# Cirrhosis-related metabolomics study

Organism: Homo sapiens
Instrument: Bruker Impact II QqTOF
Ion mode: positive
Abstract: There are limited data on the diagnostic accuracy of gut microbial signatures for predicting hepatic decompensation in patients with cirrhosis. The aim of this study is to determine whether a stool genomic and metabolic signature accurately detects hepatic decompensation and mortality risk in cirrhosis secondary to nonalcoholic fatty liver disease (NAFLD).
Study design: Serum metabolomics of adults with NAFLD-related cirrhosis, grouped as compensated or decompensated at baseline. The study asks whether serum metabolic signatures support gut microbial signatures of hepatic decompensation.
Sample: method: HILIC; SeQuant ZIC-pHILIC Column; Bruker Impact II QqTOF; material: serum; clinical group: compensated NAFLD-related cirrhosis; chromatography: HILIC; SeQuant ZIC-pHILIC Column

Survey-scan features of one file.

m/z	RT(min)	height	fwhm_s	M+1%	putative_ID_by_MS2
661.129	2.09	4.4e3	21	-
627.105	2.09	4.3e3	21	99
646.786	2.09	4.3e3	21	82
838.573	2.09	4.2e3	21	-
303.233	2.09	4.1e3	15	-
582.402	2.09	4.1e3	21	-
675.805	2.09	4.1e3	24	93
538.373	2.09	4.0e3	21	-
699.822	2.09	3.7e3	24	96
689.816	2.09	3.6e3	18	73
766.529	2.09	3.5e3	56	-
824.564	2.09	3.4e3	18	-
450.318	2.09	3.4e3	15	-
680.807	2.09	3.3e3	24	86
665.799	2.09	3.3e3	24	124
719.168	2.09	3.2e3	24	-
581.240	2.09	2.9e3	12	-
670.802	2.09	2.9e3	27	127
539.431	2.09	2.8e3	24	-
603.087	2.09	2.8e3	21	-
753.190	2.09	2.8e3	15	122
462.307	2.14	2.4e4	18	27	C23H44NO8+
445.280	2.14	1.5e4	21	29
502.359	2.14	1.3e4	18	-	C23H52NO10+
546.386	2.14	1.2e4	18	26	C25H56NO11+
458.333	2.14	1.2e4	18	-
590.410	2.14	9.6e3	21	39	C27H60NO12+
414.307	2.14	9.5e3	18	-
634.439	2.14	8.6e3	21	50
309.228	2.14	7.6e3	15	-
678.466	2.14	7.3e3	21	-
780.535	2.14	5.4e3	24	44
370.279	2.14	5.3e3	12	-
714.496	2.14	4.7e3	27	78
758.525	2.14	4.4e3	30	-
219.123	2.14	4.2e3	12	-
695.149	2.14	3.9e3	24	110
787.548	2.14	3.8e3	27	-
719.833	2.14	3.7e3	24	75
729.171	2.14	3.4e3	30	134
685.145	2.14	3.4e3	21	129
709.827	2.14	3.4e3	30	82
763.195	2.14	3.3e3	21	-
617.764	2.14	3.3e3	21	-
768.534	2.14	3.2e3	45	-
690.813	2.14	3.2e3	21	89
743.849	2.14	3.1e3	24	85
733.846	2.14	3.0e3	27	114
723.839	2.14	3.0e3	15	96
443.309	2.14	2.9e3	15	-
661.791	2.14	2.8e3	18	-
772.871	2.14	2.4e3	15	119
470.337	2.14	2.4e3	15	-
255.160	2.19	1.9e4	15	-
400.291	2.19	1.7e4	15	23
444.317	2.19	1.7e4	15	22
488.343	2.19	1.3e4	18	27
272.186	2.19	1.1e4	15	-	C14H26NO4+
356.266	2.19	1.0e4	18	-
532.370	2.19	9.9e3	18	-	C24H54NO11+
576.396	2.19	8.5e3	18	36	C26H58NO12+
620.424	2.19	6.0e3	21	-	C28H62NO13+
722.494	2.19	5.3e3	24	-
339.239	2.19	4.9e3	15	-
664.452	2.19	4.6e3	21	54
431.265	2.19	3.4e3	15	-
748.853	2.19	3.2e3	18	76
657.459	2.19	3.1e3	33	-
767.869	2.19	2.9e3	15	-
831.580	2.19	2.8e3	42	-
817.564	2.19	2.8e3	21	-
787.877	2.19	2.6e3	21	-
777.873	2.19	2.6e3	18	-
434.276	2.24	1.7e4	18	21
251.186	2.24	1.4e4	18	-
417.249	2.24	7.3e3	15	-
295.213	2.24	7.3e3	15	-
544.376	2.24	5.7e3	15	-
448.291	2.24	5.4e3	15	-
562.380	2.24	5.2e3	18	-
500.346	2.24	4.7e3	12	-
317.212	2.24	4.6e3	18	-
228.196	2.24	3.9e3	18	-
797.551	2.24	3.2e3	24	-
763.857	2.24	2.6e3	21	-
705.818	2.24	2.6e3	15	-
386.275	2.29	1.8e4	18	22	C17H40NO8+
430.302	2.29	1.6e4	18	22
281.196	2.29	1.6e4	15	-	C13H29O6+
342.250	2.29	1.5e4	15	20	C15H36NO7+
237.170	2.29	1.3e4	15	-
474.328	2.29	1.1e4	18	27
325.221	2.29	1.1e4	15	-
420.260	2.29	1.1e4	15	25
403.234	2.29	9.2e3	15	-
335.223	2.29	8.9e3	18	25	C20H31O4+
518.354	2.29	8.2e3	15	-
337.238	2.29	7.2e3	18	-
715.496	2.29	4.1e3	33	-
456.318	2.29	4.1e3	12	-
802.559	2.29	3.7e3	39	-
319.227	2.29	3.5e3	15	-
257.175	2.29	3.1e3	21	-
464.318	2.29	2.8e3	15	-
694.472	2.29	2.5e3	27	-
389.218	2.34	9.4e3	15	-
406.244	2.34	7.6e3	15	-
301.217	2.34	6.5e3	18	-
486.330	2.34	6.4e3	18	-
298.223	2.34	4.5e3	12	-	C13H32NO6+
764.511	2.34	4.5e3	15	-
442.302	2.34	4.2e3	12	-
730.509	2.34	4.2e3	50	-
135.102	2.34	4.0e3	12	-
398.277	2.34	3.6e3	21	-
701.491	2.34	3.4e3	68	-
173.117	2.34	3.3e3	12	-
788.548	2.34	3.1e3	47	-
852.559	2.34	2.5e3	42	-
824.578	2.34	2.5e3	39	-
328.234	2.39	1.4e4	15	20	C14H34NO7+
372.260	2.39	1.1e4	15	21	C16H38NO8+
416.286	2.39	8.5e3	18	-
247.155	2.39	8.0e3	15	-	C12H23O5+
311.207	2.39	7.3e3	15	-	C14H31O7+
530.356	2.39	6.3e3	15	-
229.144	2.39	6.0e3	24	-
460.312	2.39	5.7e3	18	-
662.436	2.39	5.7e3	15	-
706.464	2.39	4.2e3	21	-
504.340	2.39	3.9e3	18	-
750.487	2.39	3.6e3	12	-
227.128	2.39	3.4e3	15	-
155.107	2.39	2.8e3	42	-
871.461	2.44	3.5e4	15	58
267.181	2.44	1.9e4	15	-
223.154	2.44	1.5e4	15	-	C10H23O5+
408.229	2.44	8.0e3	24	29
193.143	2.44	7.9e3	15	-
516.341	2.44	7.7e3	15	-	C23H50NO11+
472.314	2.44	7.4e3	15	-	C21H46NO10+
560.366	2.44	7.1e3	12	-
284.208	2.44	5.8e3	15	-	C12H30NO6+
648.419	2.44	5.0e3	12	-	C29H62NO14+
306.172	2.44	4.4e3	21	-
392.228	2.44	4.2e3	15	-
384.260	2.44	4.0e3	12	-
494.289	2.44	3.6e3	86	-
692.444	2.44	3.6e3	12	-
117.091	2.44	3.5e3	18	-
375.204	2.44	3.2e3	21	-
235.098	2.44	3.2e3	21	-
207.092	2.44	3.1e3	18	-
183.101	2.44	2.6e3	15	-
625.420	2.44	2.5e3	15	-
436.235	2.49	1.8e5	21	27
418.225	2.49	8.8e3	21	-
604.393	2.49	6.2e3	15	-	C27H58NO13+
428.286	2.49	6.2e3	15	-
231.101	2.49	4.0e3	12	-
402.270	2.49	3.3e3	15	-
517.335	2.49	3.0e3	24	-
361.186	2.49	2.6e3	21	-
233.139	2.54	1.3e4	15	20	C11H21O5+
458.297	2.54	7.4e3	15	-	C20H44NO10+
564.360	2.54	7.4e3	18	-	C24H54NO13+
414.271	2.54	6.9e3	15	-	C18H40NO9+
314.218	2.54	6.4e3	15	-	C13H32NO7+
502.324	2.54	6.3e3	15	-	C22H48NO11+
215.128	2.54	6.3e3	18	-
546.351	2.54	5.2e3	15	-	C24H52NO12+
358.244	2.54	5.0e3	15	-	C15H36NO8+
590.376	2.54	4.6e3	15	-	C26H56NO13+
370.245	2.54	4.3e3	15	-	C16H36NO8+
297.191	2.54	4.1e3	15	-
652.412	2.54	3.9e3	21	-
634.404	2.54	3.5e3	15	-
696.441	2.54	2.5e3	18	-
476.307	2.59	1.2e4	18	23
520.333	2.59	8.7e3	18	29	C22H50NO12+
444.281	2.59	6.3e3	15	-
608.387	2.59	5.1e3	18	-	C26H58NO14+
488.308	2.59	4.4e3	18	38	C21H46NO11+
461.276	2.59	3.5e3	21	-
270.192	2.59	3.0e3	12	-	C11H28NO6+
532.333	2.59	2.9e3	12	-	C23H50NO12+
576.362	2.59	2.8e3	12	-
432.281	2.64	1.3e4	18	24
253.165	2.64	1.3e4	15	-
179.128	2.64	6.9e3	15	-
400.255	2.64	6.2e3	12	-
216.160	2.64	5.5e3	15	-	C11H22NO3+
356.229	2.64	4.8e3	18	-	C15H34NO8+
204.123	2.64	3.5e3	15	-
904.594	2.64	3.2e3	62	56	C47H87NO13P+
419.227	2.64	3.1e3	27	-
209.138	2.69	1.5e4	15	-
388.255	2.69	1.5e4	18	23	C16H34O9 [M+NH4]+
344.229	2.69	1.4e4	15	18	C14H30O8 [M+NH4]+
219.123	2.69	1.1e4	12	-	C10H19O5+
